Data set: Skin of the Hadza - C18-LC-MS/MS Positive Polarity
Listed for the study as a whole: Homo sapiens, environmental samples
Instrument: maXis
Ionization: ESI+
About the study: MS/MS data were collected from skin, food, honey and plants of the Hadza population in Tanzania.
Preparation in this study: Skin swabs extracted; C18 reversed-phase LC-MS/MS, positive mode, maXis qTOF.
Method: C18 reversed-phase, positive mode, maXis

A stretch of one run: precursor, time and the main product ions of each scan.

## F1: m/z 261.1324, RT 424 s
89.062  840, 95.072  89, 113.057  607, 152.162  89, 175.053  696, 183.209  482, 187.107  661, 197.104  893, 200.029  482, 202.078  1000, 237.900  518, 259.130  893

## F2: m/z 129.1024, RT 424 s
88.318  65, 125.544  342, 129.101  1000

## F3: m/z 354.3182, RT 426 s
93.042  316, 101.065  338, 111.067  175, 122.104  294, 125.095  237, 129.073  246, 131.090  189, 147.085  224, 149.096  162, 152.946  145, 167.043  259, 175.125  175, 183.113  202, 194.188  140, 208.213  180, 225.205  149, 227.209  193, 234.942  197, 247.237  206, 248.953  171, 261.222  158, 282.169  232, 294.149  167, 296.120  202, 302.241  171, 303.199  259, 313.293  145, 314.294  346, 331.303  1000, 331.343  149, 333.303  597, 338.269  228, 338.317  184, 339.202  206, 352.295  228, 354.318  619

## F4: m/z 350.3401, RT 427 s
101.077  747, 109.100  483, 123.115  605, 138.138  187, 151.097  615, 155.147  725, 156.953  396, 164.923  319, 180.996  495, 185.082  407, 185.163  363, 219.183  198, 224.195  571, 225.125  439, 249.258  649, 303.189  385, 303.296  461, 311.298  286, 321.319  1000, 332.255  451, 333.305  374, 348.166  461

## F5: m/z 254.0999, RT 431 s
80.946  305, 91.056  160, 95.018  283, 97.101  230, 139.898  27, 144.990  177, 149.018  59, 151.095  289, 171.097  289, 172.097  1000, 172.935  59, 173.103  219, 192.137  53, 212.182  160, 236.995  310, 252.174  321, 254.099  610

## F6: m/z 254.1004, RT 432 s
80.947  494, 123.044  494, 145.105  539, 172.094  1000, 172.159  132, 173.099  517, 174.198  385, 182.156  341, 188.866  714, 194.076  725, 195.096  461, 195.169  88, 207.006  703, 236.808  253, 254.100  890

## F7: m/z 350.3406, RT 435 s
95.082  110, 107.090  170, 109.101  148, 138.135  248, 138.177  22, 151.092  160, 165.157  113, 175.117  138, 177.167  176, 212.193  138, 225.187  110, 230.145  28, 235.237  104, 245.040  47, 253.899  16, 266.988  97, 293.133  148, 297.860  107, 306.239  16, 321.136  154, 321.314  141, 333.296  302, 334.305  66, 335.287  173, 350.338  1000

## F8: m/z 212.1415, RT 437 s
82.943  582, 140.044  773, 154.057  400, 158.018  100, 169.097  409, 170.091  427, 176.990  409, 212.144  1000

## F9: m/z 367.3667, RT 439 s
96.960  586, 110.100  286, 125.032  451, 126.139  443, 133.095  609, 141.010  346, 172.094  256, 181.175  346, 184.888  301, 185.986  195, 186.906  443, 187.088  256, 189.038  331, 197.118  233, 204.059  338, 218.930  414, 221.121  301, 224.078  226, 254.190  406, 294.111  271, 297.733  263, 304.269  278, 309.070  346, 309.294  256, 322.984  248, 324.881  218, 329.224  376, 348.313  210, 349.249  203, 349.308  331, 350.347  233, 351.355  301, 365.129  481, 365.233  383, 365.354  331, 367.368  1000

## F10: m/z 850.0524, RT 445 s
176.943  306, 200.958  250, 217.069  213, 238.967  294, 240.050  231, 259.945  312, 280.914  206, 299.933  312, 317.939  306, 319.930  213, 353.259  200, 359.961  288, 423.400  225, 430.338  312, 431.791  200, 437.000  238, 437.037  269, 438.843  406, 449.974  213, 452.953  238, 523.948  219, 525.005  244, 553.212  206, 623.825  231, 664.266  225, 676.993  300, 696.022  275, 712.165  350, 728.203  331, 782.253  288, 793.627  269, 800.559  231, 808.009  1000, 810.020  281, 810.083  250, 850.044  562

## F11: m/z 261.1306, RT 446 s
146.967  23, 152.981  190, 175.072  208, 186.114  264, 197.948  125, 201.782  116, 219.036  208, 220.132  301, 241.086  42, 243.090  218, 254.904  176, 261.132  1000

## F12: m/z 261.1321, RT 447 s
138.100  198, 156.945  158, 160.943  23, 161.097  225, 184.101  171, 188.083  207, 199.911  203, 209.088  266, 216.065  158, 243.236  243, 244.117  117, 244.142  135, 261.130  1000

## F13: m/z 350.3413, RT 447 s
111.116  393, 123.114  276, 129.037  34, 151.147  269, 152.153  407, 157.075  200, 162.909  372, 163.112  310, 196.170  324, 205.191  352, 226.220  283, 230.137  441, 277.111  276, 282.944  76, 289.144  283, 304.264  303, 304.936  228, 309.211  228, 311.214  414, 320.325  200, 321.326  255, 322.196  283, 327.164  241, 333.154  283, 333.307  310, 348.210  303, 350.338  1000

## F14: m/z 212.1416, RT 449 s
83.021  206, 106.864  35, 115.961  340, 119.115  192, 135.107  255, 149.027  418, 170.092  390, 172.167  270, 173.011  333, 188.110  241, 195.130  234, 212.142  1000

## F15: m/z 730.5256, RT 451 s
177.109  519, 178.116  404, 180.202  48, 207.118  567, 240.040  298, 310.260  558, 313.807  269, 328.003  260, 334.138  106, 342.810  500, 343.801  240, 343.860  365, 350.335  365, 354.275  48, 365.819  539, 367.361  336, 374.929  481, 406.343  375, 407.743  269, 415.147  173, 443.230  375, 526.426  452, 550.931  260, 554.034  375, 569.775  250, 574.754  298, 596.311  231, 601.800  404, 613.405  48, 622.261  250, 637.083  365, 644.097  212, 727.515  404, 728.582  442, 730.533  1000

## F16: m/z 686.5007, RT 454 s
87.043  243, 106.952  388, 132.030  641, 172.099  524, 199.094  476, 216.925  359, 221.079  359, 224.084  427, 235.137  553, 253.139  408, 266.177  573, 268.071  602, 288.917  301, 312.864  379, 337.102  447, 339.274  408, 343.145  379, 343.241  476, 355.125  243, 362.382  243, 377.374  437, 378.282  505, 390.258  379, 392.338  515, 395.290  320, 406.840  388, 438.225  388, 440.292  553, 443.142  359, 469.375  456, 479.278  466, 482.103  427, 512.586  340, 527.215  330, 654.345  252, 686.507  1000

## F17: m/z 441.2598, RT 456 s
111.018  453, 149.127  267, 170.990  419, 177.143  477, 186.876  58, 200.865  674, 226.109  500, 252.870  326, 252.958  128, 272.989  663, 282.920  58, 297.222  511, 306.889  337, 325.806  337, 327.322  419, 329.228  581, 333.302  174, 336.369  279, 351.340  558, 354.189  593, 357.692  849, 359.164  128, 376.313  546, 377.323  326, 393.355  453, 401.169  488, 405.333  569, 410.380  407, 416.213  511, 418.227  535, 422.094  663, 422.344  1000, 438.470  267, 439.158  453, 439.320  674, 439.416  372

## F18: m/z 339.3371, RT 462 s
104.046  763, 111.121  698, 127.148  434, 140.112  421, 141.099  553, 156.119  303, 170.161  987, 180.082  526, 184.895  671, 189.131  698, 195.983  539, 204.892  329, 209.145  671, 210.153  526, 211.091  566, 222.094  500, 237.239  553, 280.128  737, 284.158  474, 294.322  1000, 295.327  750, 299.144  132, 308.340  487, 320.292  553, 321.311  329, 334.683  290, 337.112  763, 337.327  960, 339.333  921

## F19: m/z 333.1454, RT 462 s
75.026  290, 98.091  27, 99.058  202, 107.972  186, 128.953  240, 175.117  164, 202.138  219, 211.148  180, 215.125  213, 217.083  350, 217.784  219, 220.173  273, 221.869  104, 223.052  301, 227.892  328, 227.967  71, 245.068  175, 246.100  60, 263.275  76, 279.167  273, 288.130  246, 293.106  262, 305.189  142, 313.289  131, 314.300  240, 318.186  240, 333.143  1000

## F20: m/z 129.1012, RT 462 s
85.040  127, 87.054  234, 89.007  356, 129.102  1000

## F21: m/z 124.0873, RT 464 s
119.087  26, 124.087  1000

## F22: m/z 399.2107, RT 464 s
124.069  130, 140.138  107, 143.955  100, 156.142  119, 158.972  82, 189.120  63, 196.081  151, 227.071  117, 243.084  96, 244.086  89, 261.157  130, 280.148  65, 350.964  28, 351.352  89, 355.197  89, 355.662  12, 356.228  84, 358.269  77, 359.203  203, 359.297  93, 361.214  103, 368.250  86, 376.193  72, 395.113  44, 399.210  1000

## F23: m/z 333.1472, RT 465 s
99.062  409, 107.080  348, 126.073  424, 136.077  364, 149.062  424, 182.078  295, 219.177  379, 227.202  258, 227.283  356, 245.178  364, 265.270  303, 276.169  265, 286.251  386, 313.269  174, 316.232  258, 331.203  477, 333.147  1000

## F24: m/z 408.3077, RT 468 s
80.947  155, 81.020  650, 89.062  231, 94.026  177, 109.052  159, 123.062  177, 125.057  209, 150.102  202, 156.037  195, 165.171  202, 171.063  159, 178.121  166, 190.084  181, 206.152  473, 220.169  357, 221.174  1000, 222.187  235, 230.888  202, 250.176  852, 266.169  350, 270.149  170, 278.201  148, 297.301  159, 317.127  188, 321.308  152, 338.345  238, 360.327  177, 361.329  213, 365.272  152, 376.324  264, 390.349  173, 406.187  155, 406.290  538, 406.306  152, 406.332  415, 406.428  188

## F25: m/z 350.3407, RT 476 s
95.088  249, 108.080  214, 113.074  45, 123.117  323, 135.112  254, 137.127  80, 153.130  204, 154.156  239, 155.117  264, 161.974  214, 175.154  259, 179.139  40, 180.178  219, 184.098  249, 192.140  179, 192.901  214, 196.212  239, 210.145  284, 250.033  224, 261.115  189, 264.791  214, 270.133  234, 275.024  154, 281.177  144, 284.997  199, 285.807  109, 289.174  45, 294.060  45, 303.299  134, 308.325  353, 312.759  114, 321.304  214, 322.374  308, 333.303  214, 335.291  174, 350.340  1000

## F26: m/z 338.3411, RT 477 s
86.057  337, 95.086  292, 97.101  809, 98.093  259, 109.104  247, 114.132  281, 121.100  337, 125.092  360, 143.041  320, 156.134  298, 161.099  360, 171.136  303, 175.117  225, 175.143  242, 182.193  337, 198.060  242, 198.180  242, 205.197  303, 239.243  332, 240.221  270, 241.221  253, 243.009  292, 254.140  247, 254.247  247, 257.243  270, 263.276  332, 268.264  332, 278.885  236, 280.314  332, 294.278  275, 303.340  230, 321.314  534, 322.310  298, 323.185  348, 336.224  230, 338.339  1000

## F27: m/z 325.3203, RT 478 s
83.083  246, 97.103  285, 115.959  193, 129.098  193, 139.149  241, 143.114  215, 159.152  149, 164.930  123, 184.099  197, 203.863  197, 210.145  241, 210.223  171, 210.883  184, 212.063  193, 212.900  158, 217.157  162, 219.201  202, 223.092  154, 227.044  193, 233.898  246, 236.212  241, 238.067  228, 253.250  193, 254.089  31, 257.252  175, 267.168  211, 281.255  202, 282.292  175, 283.268  154, 284.295  232, 284.813  175, 285.286  175, 310.183  184, 323.189  136, 323.303  197, 325.319  1000

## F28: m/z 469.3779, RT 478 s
89.066  677, 126.095  667, 136.075  469, 158.136  469, 187.976  385, 206.095  542, 208.993  323, 218.007  406, 226.032  271, 254.264  375, 261.816  125, 263.899  375, 287.173  406, 288.925  333, 303.102  542, 332.204  510, 337.246  417, 338.338  615, 383.661  188, 388.321  156, 398.800  281, 399.293  417, 425.169  250, 426.749  521, 432.911  156, 435.288  229, 439.188  604, 444.043  271, 446.136  458, 449.371  83, 451.375  167, 467.191  281, 467.272  344, 467.324  146, 467.376  344, 469.378  1000

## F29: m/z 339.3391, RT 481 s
83.083  417, 85.105  1000, 86.067  394, 93.029  275, 95.084  401, 97.101  496, 114.096  260, 118.907  417, 121.098  441, 137.137  307, 168.101  449, 177.162  354, 191.182  386, 192.181  354, 195.214  346, 205.106  252, 209.152  338, 220.864  472, 221.130  354, 225.262  331, 233.233  606, 254.102  291, 287.015  275, 292.260  362, 294.314  346, 295.320  543, 296.175  401, 298.272  299, 301.133  291, 303.307  315, 317.152  338, 320.311  323, 321.314  874, 322.330  512, 337.095  315, 337.320  638

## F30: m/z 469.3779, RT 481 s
113.064  154, 133.081  368, 136.077  265, 157.080  338, 162.902  257, 189.167  250, 196.115  221, 203.778  162, 216.156  478, 231.194  184, 282.152  382, 283.172  375, 285.814  338, 286.817  250, 294.088  331, 295.142  257, 314.830  294, 342.675  147, 370.206  169, 372.846  162, 375.342  265, 377.216  302, 380.378  323, 403.927  191, 409.283  346, 425.317  191, 440.139  228, 459.718  147, 465.097  448, 466.212  103, 469.379  1000

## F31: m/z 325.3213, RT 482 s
99.040  185, 101.073  149, 126.091  216, 141.890  23, 158.969  248, 163.145  212, 165.168  261, 183.201  122, 203.049  189, 238.248  194, 247.131  131, 247.246  234, 255.254  185, 261.899  176, 284.295  275, 284.807  86, 285.266  117, 296.192  158, 303.301  266, 307.295  248, 310.821  77, 323.193  212, 323.818  185, 325.319  1000

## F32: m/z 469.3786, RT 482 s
122.095  168, 135.093  287, 165.117  243, 200.967  203, 205.035  302, 240.235  252, 254.162  203, 266.213  178, 284.813  297, 306.097  198, 329.969  124, 333.253  79, 337.114  144, 342.771  233, 348.136  183, 366.364  208, 372.041  223, 378.364  119, 381.662  54, 381.763  79, 384.187  213, 385.197  208, 386.228  198, 403.200  25, 406.320  40, 408.318  257, 415.829  94, 422.366  84, 430.222  287, 445.128  233, 447.128  109, 461.993  99, 466.371  139, 467.191  287, 467.488  163, 469.377  1000

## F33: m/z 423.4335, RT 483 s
89.058  456, 107.965  213, 125.130  206, 136.073  419, 154.126  272, 168.099  419, 186.923  390, 242.134  294, 250.087  368, 257.313  390, 259.711  279, 301.284  353, 309.218  448, 310.832  412, 311.165  221, 332.230  257, 335.317  250, 337.330  316, 347.302  265, 354.359  412, 361.218  294, 376.315  265, 376.448  257, 376.908  346, 377.259  397, 377.286  221, 381.297  243, 383.229  287, 384.200  368, 386.220  323, 391.269  228, 405.167  257, 405.327  309, 406.304  243, 406.396  323, 423.430  1000

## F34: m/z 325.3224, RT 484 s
85.103  174, 101.067  117, 128.144  33, 191.226  15, 193.125  189, 200.950  168, 212.240  90, 221.223  171, 233.895  78, 238.260  120, 267.265  111, 271.144  54, 282.319  144, 284.295  252, 284.733  39, 285.135  42, 288.016  186, 296.928  66, 309.277  108, 322.007  15, 325.319  1000

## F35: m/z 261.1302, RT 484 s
125.870  14, 198.954  78, 206.864  130, 217.145  142, 243.134  101, 244.087  81, 252.261  240, 259.108  165, 261.131  1000

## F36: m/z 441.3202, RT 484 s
125.133  195, 128.079  234, 150.132  31, 158.969  245, 162.909  192, 171.141  119, 185.028  157, 212.187  123, 242.069  103, 272.052  172, 321.322  176, 331.172  119, 333.340  115, 337.838  195, 338.335  146, 367.327  161, 379.374  276, 380.351  123, 381.196  100, 382.424  180, 384.176  169, 386.013  31, 391.175  195, 393.352  192, 394.204  157, 394.382  218, 395.196  92, 400.295  126, 401.350  146, 403.132  149, 413.335  195, 415.023  73, 438.460  138, 439.313  169, 439.447  161, 441.321  1000

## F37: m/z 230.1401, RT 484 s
119.083  339, 120.117  29, 171.050  234, 172.098  491, 176.024  29, 182.895  158, 183.062  275, 184.894  251, 211.123  310, 213.118  333, 214.097  257, 215.134  269, 230.139  1000

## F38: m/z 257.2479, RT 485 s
83.083  284, 94.040  369, 95.034  85, 103.078  305, 104.077  312, 122.969  390, 123.121  270, 124.089  390, 125.106  156, 135.966  291, 139.987  404, 153.128  312, 167.074  248, 172.096  333, 173.016  397, 201.116  404, 219.896  35, 233.898  745, 234.909  177, 237.227  248, 239.149  404, 240.148  298, 241.145  262, 245.882  248, 257.250  1000

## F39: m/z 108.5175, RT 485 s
88.061  93, 89.904  93, 98.016  1000

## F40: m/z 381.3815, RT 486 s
110.103  234, 111.121  173, 135.112  203, 139.144  195, 149.125  186, 177.128  221, 184.882  182, 185.889  186, 191.900  190, 194.190  225, 196.176  186, 210.122  139, 212.199  251, 227.221  203, 233.084  130, 233.227  87, 233.944  22, 250.084  199, 264.280  182, 264.849  156, 281.258  147, 318.861  108, 321.306  143, 338.342  1000, 338.379  273, 339.238  69, 348.344  216, 355.295  52, 359.346  160, 363.121  22, 365.257  143, 379.161  273, 379.331  264, 379.364  212, 381.384  506
